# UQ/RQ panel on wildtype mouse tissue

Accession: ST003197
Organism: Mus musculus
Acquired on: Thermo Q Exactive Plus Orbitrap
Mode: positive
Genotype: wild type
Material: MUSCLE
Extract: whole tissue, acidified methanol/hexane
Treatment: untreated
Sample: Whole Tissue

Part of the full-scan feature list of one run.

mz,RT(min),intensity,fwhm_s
810.545,6.11,2.7e4,26
777.573,6.11,2.7e4,15
704.518,6.11,2.6e4,6
844.710,6.11,2.5e4,8
798.679,6.11,2.3e4,11
775.446,6.11,2.1e4,43
821.596,6.11,2.1e4,3
772.626,6.11,2.0e4,10
783.574,6.12,2.8e4,5
823.556,6.12,2.5e4,3
852.719,6.12,2.2e4,7
926.705,6.13,5.4e4,15
649.443,6.13,4.7e4,2
755.559,6.13,3.1e4,10
661.447,6.13,3.0e4,23
723.504,6.13,2.4e4,4
762.558,6.13,2.2e4,4
880.665,6.14,5.1e4,6
675.493,6.14,3.5e4,4
648.468,6.14,3.2e4,6
667.404,6.14,2.3e4,11
722.504,6.16,4.9e4,253
759.575,6.16,3.7e4,7
798.667,6.16,2.9e4,11
833.586,6.16,2.9e4,16
851.568,6.16,2.6e4,10
786.602,6.16,2.5e4,4
811.568,6.17,4.2e4,21
692.618,6.17,3.6e4,16
691.489,6.17,2.9e4,29
783.610,6.17,2.7e4,14
805.580,6.17,2.4e4,14
745.530,6.17,2.2e4,10
744.577,6.17,2.2e4,4
667.616,6.18,2.9e4,15
737.547,6.18,2.6e4,5
645.455,6.20,5.6e4,50
694.638,6.20,5.1e4,15
942.722,6.20,4.9e4,6
890.663,6.20,4.5e4,12
797.646,6.20,4.1e4,13
861.628,6.20,3.8e4,28
786.586,6.20,3.7e4,4
829.620,6.20,3.6e4,17
608.579,6.20,3.6e4,42
792.549,6.20,3.5e4,42
963.729,6.20,3.3e4,11
817.613,6.20,3.3e4,28
636.592,6.20,3.1e4,20
965.716,6.20,3.1e4,14
769.610,6.20,3.0e4,13
670.620,6.20,3.0e4,35
715.437,6.20,3.0e4,11
956.750,6.20,2.9e4,9
804.601,6.20,2.6e4,74
758.597,6.20,2.5e4,7
818.605,6.20,2.5e4,18
751.501,6.20,2.3e4,15
796.670,6.20,2.3e4,8
800.571,6.21,3.3e4,26
624.594,6.21,2.9e4,44
968.706,6.21,2.5e4,6
689.486,6.21,2.4e4,9
646.621,6.21,2.3e4,19
745.516,6.23,2.2e4,13
825.573,6.24,3.2e4,14
995.721,6.24,2.8e4,15
758.576,6.24,2.7e4,12
674.501,6.24,2.5e4,20
605.525,6.24,2.2e4,18
962.722,6.26,3.5e4,14
856.625,6.26,2.9e4,7
761.579,6.26,2.9e4,14
853.587,6.26,2.8e4,8
900.788,6.27,5.6e4,2
916.695,6.27,5.3e4,25
961.705,6.27,5.1e4,20
677.476,6.27,5.1e4,75
671.469,6.27,4.5e4,20
827.602,6.27,4.4e4,10
930.731,6.27,4.2e4,6
967.674,6.27,3.8e4,18
679.464,6.27,3.7e4,7
601.611,6.27,3.6e4,50
631.473,6.27,3.5e4,44
949.639,6.27,3.4e4,3
809.558,6.27,3.3e4,46
675.486,6.27,3.1e4,4
723.482,6.27,2.7e4,5
662.444,6.27,2.2e4,10
694.467,6.27,2.1e4,4
609.590,6.27,2.0e4,24
963.712,6.28,3.9e4,15
797.547,6.28,3.0e4,11
659.515,6.28,3.0e4,11
627.387,6.28,2.9e4,15
987.709,6.28,2.7e4,8
703.508,6.28,2.5e4,9
687.518,6.28,2.2e4,15
653.373,6.28,2.1e4,7
